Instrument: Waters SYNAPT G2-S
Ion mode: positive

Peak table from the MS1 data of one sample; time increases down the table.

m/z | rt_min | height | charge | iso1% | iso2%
220.134 | 3.07 | 1.3e3 | - | - | -
113.987 | 3.07 | 6.7e2 | - | - | -
217.123 | 3.07 | 6.3e2 | - | - | -
297.167 | 3.07 | 5.8e2 | - | - | -
217.084 | 3.07 | 4.0e2 | - | - | -
281.101 | 3.13 | 1.0e3 | - | - | -
264.123 | 3.13 | 7.4e2 | - | - | -
280.117 | 3.13 | 7.2e2 | - | - | -
453.207 | 3.13 | 7.2e2 | - | - | -
409.148 | 3.13 | 6.6e2 | - | - | -
373.151 | 3.13 | 6.0e2 | - | - | -
471.182 | 3.13 | 3.5e2 | - | - | -
286.108 | 3.20 | 1.4e3 | - | - | -
269.150 | 3.20 | 1.3e3 | - | - | -
295.188 | 3.20 | 1.3e3 | - | - | -
223.063 | 3.20 | 1.0e3 | - | - | -
469.167 | 3.20 | 8.3e2 | - | - | -
189.053 | 3.20 | 3.4e2 | - | - | -
233.153 | 3.20 | 3.0e2 | - | - | -
427.156 | 3.26 | 1.4e3 | - | - | -
205.122 | 3.26 | 4.3e2 | - | - | -
367.135 | 3.34 | 1.2e3 | - | - | -
232.098 | 3.34 | 1.2e3 | - | - | -
151.112 | 3.34 | 1.2e3 | - | - | -
251.162 | 3.34 | 1.1e3 | - | - | -
219.138 | 3.34 | 6.3e2 | - | - | -
179.066 | 3.34 | 6.1e2 | - | - | -
288.123 | 3.34 | 5.4e2 | - | - | -
275.090 | 3.34 | 4.8e2 | - | - | -
282.221 | 3.34 | 3.5e2 | - | - | -
253.104 | 3.40 | 1.6e3 | - | - | -
165.055 | 3.40 | 1.5e3 | - | - | -
218.081 | 3.40 | 5.7e2 | - | - | -
138.991 | 3.40 | 2.6e2 | - | - | -
203.144 | 3.40 | 2.5e2 | - | - | -
259.095 | 3.46 | 1.5e3 | - | - | -
473.199 | 3.46 | 1.1e3 | - | - | -
285.130 | 3.46 | 6.4e2 | - | - | -
301.142 | 3.46 | 6.1e2 | - | - | -
301.118 | 3.46 | 5.8e2 | - | - | -
209.938 | 3.46 | 5.1e2 | - | - | -
231.098 | 3.46 | 3.0e2 | - | - | -
117.070 | 3.54 | 1.5e3 | - | - | -
445.168 | 3.54 | 9.4e2 | - | - | -
159.118 | 3.54 | 8.7e2 | - | - | -
125.097 | 3.54 | 7.1e2 | - | - | -
189.128 | 3.54 | 7.1e2 | - | - | -
246.992 | 3.54 | 5.6e2 | - | - | -
521.218 | 3.54 | 4.6e2 | - | - | -
229.156 | 3.54 | 3.1e2 | - | - | -
303.076 | 3.59 | 5.5e2 | - | - | -
116.975 | 3.59 | 5.2e2 | - | - | -
277.143 | 3.59 | 4.2e2 | - | - | -
117.960 | 3.59 | 3.4e2 | - | - | -
280.097 | 3.59 | 2.0e2 | - | - | -
231.061 | 3.67 | 1.4e3 | - | - | -
401.141 | 3.67 | 9.9e2 | - | - | -
245.895 | 3.67 | 7.2e2 | - | - | -
257.080 | 3.67 | 7.2e2 | - | - | -
201.956 | 3.67 | 6.4e2 | - | - | -
453.211 | 3.67 | 5.1e2 | - | - | -
237.935 | 3.67 | 4.0e2 | - | - | -
110.009 | 3.67 | 4.0e2 | - | - | -
182.079 | 3.67 | 3.2e2 | - | - | -
101.940 | 3.67 | 2.7e2 | - | - | -
115.055 | 3.73 | 1.7e3 | - | - | -
359.132 | 3.73 | 1.6e3 | - | - | -
261.110 | 3.73 | 1.3e3 | - | - | -
151.112 | 3.73 | 1.1e3 | - | - | -
304.157 | 3.73 | 5.6e2 | - | - | -
301.152 | 3.73 | 4.0e2 | - | - | -
187.127 | 3.73 | 3.9e2 | - | - | -
307.114 | 3.81 | 1.5e3 | - | - | -
394.197 | 3.81 | 9.4e2 | - | - | -
130.967 | 3.81 | 6.8e2 | - | - | -
153.055 | 3.81 | 6.0e2 | - | - | -
203.106 | 3.81 | 4.1e2 | - | - | -
507.239 | 3.87 | 1.5e3 | - | - | -
305.187 | 3.87 | 1.2e3 | - | - | -
201.164 | 3.87 | 6.3e2 | - | - | -
220.112 | 3.87 | 4.4e2 | - | - | -
317.117 | 3.87 | 4.0e2 | - | - | -
497.126 | 3.92 | 1.6e3 | - | - | -
223.096 | 3.92 | 1.4e3 | - | - | -
247.094 | 3.92 | 9.8e2 | - | - | -
149.061 | 3.92 | 9.4e2 | - | - | -
191.941 | 3.92 | 7.2e2 | - | - | -
421.111 | 3.92 | 5.9e2 | - | - | -
277.141 | 3.92 | 5.4e2 | - | - | -
141.985 | 3.92 | 4.1e2 | - | - | -
353.115 | 3.92 | 3.9e2 | - | - | -
237.149 | 3.92 | 3.0e2 | - | - | -
331.190 | 4.00 | 1.1e3 | - | - | -
149.024 | 4.00 | 9.5e2 | - | - | -
249.111 | 4.06 | 1.6e3 | - | - | -
205.048 | 4.06 | 1.5e3 | - | - | -
443.154 | 4.06 | 1.5e3 | - | - | -
281.100 | 4.06 | 8.7e2 | - | - | -
195.101 | 4.06 | 6.1e2 | - | - | -
167.035 | 4.06 | 3.7e2 | - | - | -
337.162 | 4.06 | 3.6e2 | - | - | -
302.077 | 4.06 | 3.1e2 | - | - | -
175.074 | 4.06 | 2.8e2 | - | - | -
325.056 | 4.06 | 2.2e2 | - | - | -
189.091 | 4.14 | 1.6e3 | - | - | -
136.932 | 4.14 | 1.3e3 | - | - | -
287.088 | 4.14 | 1.3e3 | - | - | -
414.268 | 4.14 | 9.8e2 | - | - | -
399.161 | 4.14 | 8.2e2 | - | - | -
263.126 | 4.14 | 8.0e2 | - | - | -
123.044 | 4.14 | 5.6e2 | - | - | -
327.087 | 4.14 | 4.2e2 | - | - | -
315.121 | 4.14 | 3.8e2 | - | - | -
273.147 | 4.14 | 3.0e2 | - | - | -
180.102 | 4.20 | 1.2e3 | - | - | -
131.951 | 4.20 | 4.6e2 | - | - | -
278.176 | 4.20 | 4.2e2 | - | - | -
548.271 | 4.28 | 1.1e3 | - | - | -
305.185 | 4.28 | 9.9e2 | - | - | -
207.138 | 4.28 | 4.6e2 | - | - | -
372.142 | 4.28 | 2.6e2 | - | - | -
473.199 | 4.34 | 1.1e3 | - | - | -
191.940 | 4.34 | 8.3e2 | - | - | -
457.203 | 4.34 | 8.0e2 | - | - | -
471.224 | 4.34 | 4.6e2 | - | - | -
309.131 | 4.34 | 3.6e2 | - | - | -
231.137 | 4.34 | 2.6e2 | - | - | -
215.127 | 4.39 | 1.2e3 | - | - | -
218.081 | 4.39 | 4.3e2 | - | - | -
133.101 | 4.47 | 1.4e3 | - | - | -
273.170 | 4.47 | 1.3e3 | - | - | -
173.096 | 4.47 | 7.2e2 | - | - | -
193.132 | 4.47 | 3.8e2 | - | - | -
231.098 | 4.47 | 3.3e2 | - | - | -
193.087 | 4.47 | 2.9e2 | - | - | -
120.081 | 4.47 | 2.8e2 | - | - | -
286.201 | 4.53 | 1.7e3 | - | - | -
223.073 | 4.61 | 1.7e3 | - | - | -
180.102 | 4.61 | 1.6e3 | - | - | -
253.142 | 4.61 | 1.6e3 | - | - | -
157.102 | 4.61 | 1.4e3 | - | - | -
275.127 | 4.61 | 1.3e3 | - | - | -
149.134 | 4.61 | 8.7e2 | - | - | -
301.162 | 4.61 | 6.8e2 | - | - | -
445.136 | 4.61 | 6.2e2 | - | - | -
164.071 | 4.61 | 4.2e2 | - | - | -
196.913 | 4.61 | 3.7e2 | - | - | -
221.116 | 4.67 | 8.4e2 | - | - | -
195.137 | 4.67 | 5.8e2 | - | - | -
273.113 | 4.67 | 3.4e2 | - | - | -
177.968 | 4.67 | 2.7e2 | - | - | -
171.100 | 4.67 | 2.6e2 | - | - | -
235.132 | 4.74 | 1.6e3 | - | - | -
131.086 | 4.74 | 1.1e3 | - | - | -
143.085 | 4.74 | 1.0e3 | - | - | -
159.957 | 4.74 | 9.4e2 | - | - | -
317.099 | 4.74 | 8.8e2 | - | - | -
153.069 | 4.74 | 7.1e2 | - | - | -
185.132 | 4.74 | 7.0e2 | - | - | -
387.161 | 4.74 | 4.9e2 | - | - | -
165.071 | 4.74 | 4.5e2 | - | - | -
177.902 | 4.74 | 2.2e2 | - | - | -
291.120 | 4.80 | 1.3e3 | - | - | -
275.165 | 4.80 | 1.2e3 | - | - | -
385.121 | 4.80 | 1.0e3 | - | - | -
117.935 | 4.80 | 8.7e2 | - | - | -
142.967 | 4.80 | 7.7e2 | - | - | -
229.141 | 4.80 | 7.6e2 | - | - | -
205.122 | 4.80 | 5.8e2 | - | - | -
171.117 | 4.80 | 4.8e2 | - | - | -
110.009 | 4.80 | 4.0e2 | - | - | -
261.112 | 4.80 | 2.8e2 | - | - | -
313.105 | 4.80 | 2.5e2 | - | - | -
125.987 | 4.86 | 1.5e3 | - | - | -
114.972 | 4.86 | 6.7e2 | - | - | -
279.121 | 4.86 | 6.3e2 | - | - | -
247.095 | 4.86 | 5.0e2 | - | - | -
486.234 | 4.86 | 3.9e2 | - | - | -
307.860 | 4.86 | 3.6e2 | - | - | -
102.013 | 4.86 | 3.0e2 | - | - | -
270.910 | 4.86 | 2.8e2 | - | - | -
294.138 | 4.86 | 2.7e2 | - | - | -
197.909 | 4.86 | 2.2e2 | - | - | -
201.164 | 4.86 | 1.9e2 | - | - | -
144.992 | 4.94 | 1.0e3 | - | - | -
305.147 | 4.94 | 5.9e2 | - | - | -
209.927 | 4.94 | 5.2e2 | - | - | -
156.042 | 4.94 | 4.8e2 | - | - | -
247.893 | 4.94 | 3.0e2 | - | - | -
239.088 | 4.94 | 2.6e2 | - | - | -
232.987 | 4.94 | 2.3e2 | - | - | -
207.100 | 5.00 | 1.4e3 | - | - | -
112.956 | 5.00 | 8.4e2 | - | - | -
223.907 | 5.00 | 8.2e2 | - | - | -
307.115 | 5.00 | 8.1e2 | - | - | -
184.885 | 5.00 | 4.7e2 | - | - | -
196.911 | 5.00 | 3.5e2 | - | - | -
223.064 | 5.00 | 3.4e2 | - | - | -
545.286 | 5.00 | 3.1e2 | - | - | -
295.147 | 5.00 | 2.8e2 | - | - | -
287.918 | 5.00 | 2.7e2 | - | - | -
222.958 | 5.00 | 1.8e2 | - | - | -
158.962 | 5.07 | 1.0e3 | - | - | -
208.944 | 5.07 | 9.4e2 | - | - | -
192.948 | 5.07 | 6.0e2 | - | - | -
182.059 | 5.07 | 5.1e2 | - | - | -
214.917 | 5.07 | 4.7e2 | - | - | -
123.117 | 5.07 | 4.0e2 | - | - | -
145.106 | 5.07 | 3.4e2 | - | - | -
110.976 | 5.07 | 2.5e2 | - | - | -
116.951 | 5.07 | 2.4e2 | - | - | -
177.959 | 5.07 | 2.0e2 | - | - | -
191.107 | 5.13 | 1.4e3 | - | - | -
249.146 | 5.13 | 1.3e3 | - | - | -
235.170 | 5.13 | 1.1e3 | - | - | -
130.967 | 5.13 | 9.7e2 | - | - | -
131.086 | 5.13 | 8.8e2 | - | - | -
199.021 | 5.13 | 8.4e2 | - | - | -
263.127 | 5.13 | 6.9e2 | - | - | -
203.069 | 5.13 | 6.2e2 | - | - | -
327.166 | 5.13 | 5.9e2 | - | - | -
161.060 | 5.13 | 5.9e2 | - | - | -
341.030 | 5.13 | 3.8e2 | - | - | -
179.065 | 5.13 | 3.7e2 | - | - | -
127.039 | 5.13 | 3.6e2 | - | - | -
219.101 | 5.13 | 2.7e2 | - | - | -
138.092 | 5.13 | 2.6e2 | - | - | -
126.972 | 5.21 | 1.1e3 | - | - | -
108.081 | 5.21 | 6.1e2 | - | - | -
181.933 | 5.21 | 5.8e2 | - | - | -
149.907 | 5.21 | 2.7e2 | - | - | -
151.923 | 5.27 | 1.3e3 | - | - | -
236.939 | 5.27 | 1.1e3 | - | - | -
360.238 | 5.27 | 8.4e2 | - | - | -
167.917 | 5.27 | 7.2e2 | - | - | -
247.891 | 5.27 | 5.1e2 | - | - | -
309.938 | 5.27 | 4.1e2 | - | - | -
201.888 | 5.27 | 3.7e2 | - | - | -
245.165 | 5.27 | 3.4e2 | - | - | -
134.060 | 5.27 | 3.2e2 | - | - | -
279.864 | 5.27 | 3.2e2 | - | - | -
196.097 | 5.27 | 2.6e2 | - | - | -
218.928 | 5.32 | 1.5e3 | - | - | -
195.066 | 5.32 | 1.3e3 | - | - | -
245.894 | 5.32 | 8.6e2 | - | - | -
250.900 | 5.32 | 6.4e2 | - | - | -
179.917 | 5.32 | 5.2e2 | - | - | -
101.940 | 5.32 | 5.0e2 | - | - | -
286.921 | 5.32 | 3.3e2 | - | - | -
411.233 | 5.32 | 2.5e2 | - | - | -
262.857 | 5.32 | 2.1e2 | - | - | -
150.914 | 5.32 | 1.9e2 | - | - | -
149.024 | 5.40 | 1.3e3 | - | - | -
168.102 | 5.40 | 1.0e3 | 1 | 17 | -
370.222 | 5.40 | 8.9e2 | - | - | -
209.938 | 5.40 | 6.9e2 | - | - | -
237.936 | 5.40 | 5.9e2 | - | - | -
318.227 | 5.40 | 5.6e2 | - | - | -
149.060 | 5.40 | 4.6e2 | - | - | -
253.139 | 5.40 | 2.7e2 | - | - | -
288.920 | 5.40 | 2.4e2 | - | - | -
192.928 | 5.40 | 2.4e2 | - | - | -
357.842 | 5.40 | 2.3e2 | - | - | -
290.858 | 5.40 | 2.2e2 | - | - | -
141.959 | 5.46 | 1.3e3 | - | - | -
217.158 | 5.46 | 6.3e2 | - | - | -
210.035 | 5.46 | 5.0e2 | - | - | -
167.037 | 5.46 | 2.3e2 | - | - | -
239.060 | 5.54 | 1.4e3 | - | - | -
245.077 | 5.54 | 1.0e3 | - | - | -
137.096 | 5.59 | 7.6e2 | - | - | -
237.934 | 5.59 | 6.1e2 | - | - | -
193.917 | 5.59 | 4.4e2 | - | - | -
135.993 | 5.59 | 3.5e2 | - | - | -
145.930 | 5.59 | 3.2e2 | - | - | -
137.965 | 5.59 | 2.0e2 | - | - | -
172.977 | 5.67 | 7.6e2 | - | - | -
317.120 | 5.67 | 2.7e2 | - | - | -
361.156 | 5.73 | 5.0e2 | - | - | -
124.956 | 5.73 | 3.7e2 | - | - | -
316.212 | 5.79 | 6.3e2 | - | - | -
273.167 | 5.79 | 5.8e2 | - | - | -
405.173 | 5.79 | 5.5e2 | - | - | -
138.990 | 5.79 | 4.2e2 | - | - | -
269.910 | 5.79 | 4.0e2 | - | - | -
321.166 | 5.87 | 4.0e2 | - | - | -
269.137 | 5.93 | 8.8e2 | - | - | -
236.168 | 5.93 | 8.6e2 | - | - | -
280.096 | 5.93 | 4.4e2 | - | - | -
237.079 | 6.01 | 1.6e3 | - | - | -
205.087 | 6.01 | 1.5e3 | - | - | -
469.202 | 6.01 | 9.2e2 | - | - | -
279.120 | 6.01 | 8.0e2 | - | - | -
301.105 | 6.01 | 6.5e2 | - | - | -
203.070 | 6.07 | 1.6e3 | - | - | -
187.111 | 6.07 | 1.5e3 | - | - | -
342.133 | 6.07 | 1.1e3 | - | - | -
205.122 | 6.07 | 8.8e2 | - | - | -
117.960 | 6.07 | 5.9e2 | - | - | -
229.087 | 6.07 | 4.8e2 | - | - | -
453.212 | 6.15 | 9.0e2 | - | - | -
251.163 | 6.15 | 4.9e2 | - | - | -
210.115 | 6.15 | 4.0e2 | - | - | -
179.071 | 6.20 | 1.7e3 | - | - | -
324.183 | 6.20 | 1.1e3 | - | - | -
121.065 | 6.20 | 1.0e3 | - | - | -
153.070 | 6.20 | 7.9e2 | - | - | -
435.163 | 6.20 | 5.3e2 | - | - | -
311.145 | 6.26 | 1.5e3 | - | - | -
143.085 | 6.26 | 1.2e3 | - | - | -
455.223 | 6.26 | 1.2e3 | - | - | -
395.240 | 6.26 | 9.1e2 | - | - | -
128.062 | 6.34 | 1.3e3 | - | - | -
365.120 | 6.34 | 1.1e3 | - | - | -
197.133 | 6.34 | 1.1e3 | - | - | -
155.086 | 6.34 | 9.1e2 | - | - | -
437.179 | 6.34 | 7.0e2 | - | - | -
397.255 | 6.34 | 5.3e2 | - | - | -
239.090 | 6.34 | 4.9e2 | - | - | -
194.118 | 6.40 | 1.7e3 | - | - | -
221.154 | 6.40 | 1.6e3 | - | - | -
325.198 | 6.40 | 1.5e3 | - | - | -
354.227 | 6.40 | 1.4e3 | - | - | -
171.117 | 6.40 | 1.4e3 | - | - | -
361.199 | 6.40 | 1.3e3 | - | - | -
157.102 | 6.40 | 1.0e3 | - | - | -
211.148 | 6.40 | 8.1e2 | - | - | -
363.177 | 6.40 | 6.6e2 | - | - | -
193.088 | 6.40 | 5.8e2 | - | - | -
221.115 | 6.48 | 1.6e3 | - | - | -
247.169 | 6.48 | 1.2e3 | - | - | -
203.143 | 6.48 | 1.1e3 | - | - | -
129.069 | 6.48 | 9.8e2 | - | - | -
189.127 | 6.48 | 9.4e2 | - | - | -
233.080 | 6.48 | 7.3e2 | - | - | -
199.148 | 6.48 | 7.2e2 | - | - | -
163.112 | 6.54 | 1.4e3 | - | - | -
301.141 | 6.54 | 1.2e3 | - | - | -
337.162 | 6.54 | 1.2e3 | - | - | -
165.070 | 6.54 | 1.2e3 | - | - | -
271.093 | 6.54 | 1.2e3 | - | - | -
173.096 | 6.54 | 1.1e3 | - | - | -
130.050 | 6.54 | 1.0e3 | - | - | -
414.269 | 6.54 | 7.9e2 | - | - | -
177.091 | 6.62 | 1.7e3 | - | - | -
245.153 | 6.62 | 1.6e3 | - | - | -
309.168 | 6.62 | 1.5e3 | - | - | -
175.148 | 6.62 | 1.3e3 | - | - | -
535.249 | 6.62 | 7.4e2 | - | - | -
141.070 | 6.68 | 1.1e3 | - | - | -
415.193 | 6.68 | 8.1e2 | - | - | -
339.178 | 6.68 | 7.1e2 | - | - | -
231.100 | 6.68 | 7.0e2 | - | - | -
177.127 | 6.74 | 1.6e3 | - | - | -
529.259 | 6.74 | 1.6e3 | - | - | -
351.214 | 6.74 | 1.5e3 | - | - | -
149.133 | 6.74 | 1.4e3 | - | - | -
193.123 | 6.74 | 1.3e3 | - | - | -
259.131 | 6.74 | 1.3e3 | - | - | -
175.112 | 6.74 | 1.2e3 | - | - | -
195.138 | 6.74 | 1.0e3 | - | - | -
158.962 | 6.74 | 4.1e2 | - | - | -
303.157 | 6.82 | 1.6e3 | - | - | -
318.171 | 6.82 | 1.2e3 | - | - | -
233.153 | 6.82 | 1.1e3 | - | - | -
205.122 | 6.82 | 1.1e3 | - | - | -
375.177 | 6.82 | 7.3e2 | - | - | -
345.166 | 6.82 | 5.8e2 | - | - | -
217.123 | 6.88 | 1.6e3 | - | - | -
273.185 | 6.88 | 1.2e3 | - | - | -
361.235 | 6.88 | 9.2e2 | - | - | -
321.204 | 6.88 | 7.3e2 | - | - | -
365.228 | 6.88 | 5.7e2 | - | - | -
353.231 | 6.96 | 1.4e3 | - | - | -
153.067 | 6.96 | 4.1e2 | - | - | -
302.175 | 7.02 | 1.3e3 | - | - | -
313.158 | 7.02 | 1.3e3 | - | - | -
322.141 | 7.02 | 1.2e3 | - | - | -
223.134 | 7.02 | 1.2e3 | - | - | -
185.132 | 7.02 | 7.3e2 | - | - | -
144.992 | 7.02 | 6.6e2 | - | - | -
339.268 | 7.02 | 6.2e2 | - | - | -
407.242 | 7.02 | 5.9e2 | - | - | -
327.160 | 7.02 | 4.2e2 | - | - | -
207.102 | 7.10 | 1.5e3 | - | - | -
167.105 | 7.10 | 7.8e2 | - | - | -
323.124 | 7.10 | 7.5e2 | - | - | -
213.164 | 7.10 | 7.4e2 | - | - | -
137.059 | 7.10 | 6.7e2 | - | - | -
331.189 | 7.16 | 1.6e3 | - | - | -
325.162 | 7.16 | 1.3e3 | - | - | -
273.148 | 7.16 | 6.3e2 | - | - | -
252.160 | 7.16 | 5.5e2 | - | - | -
355.145 | 7.16 | 4.8e2 | - | - | -
229.159 | 7.21 | 1.2e3 | - | - | -
307.188 | 7.21 | 1.2e3 | - | - | -
261.148 | 7.21 | 9.9e2 | - | - | -
333.162 | 7.21 | 9.0e2 | - | - | -
373.199 | 7.21 | 8.0e2 | - | - | -
291.195 | 7.21 | 7.2e2 | - | - | -
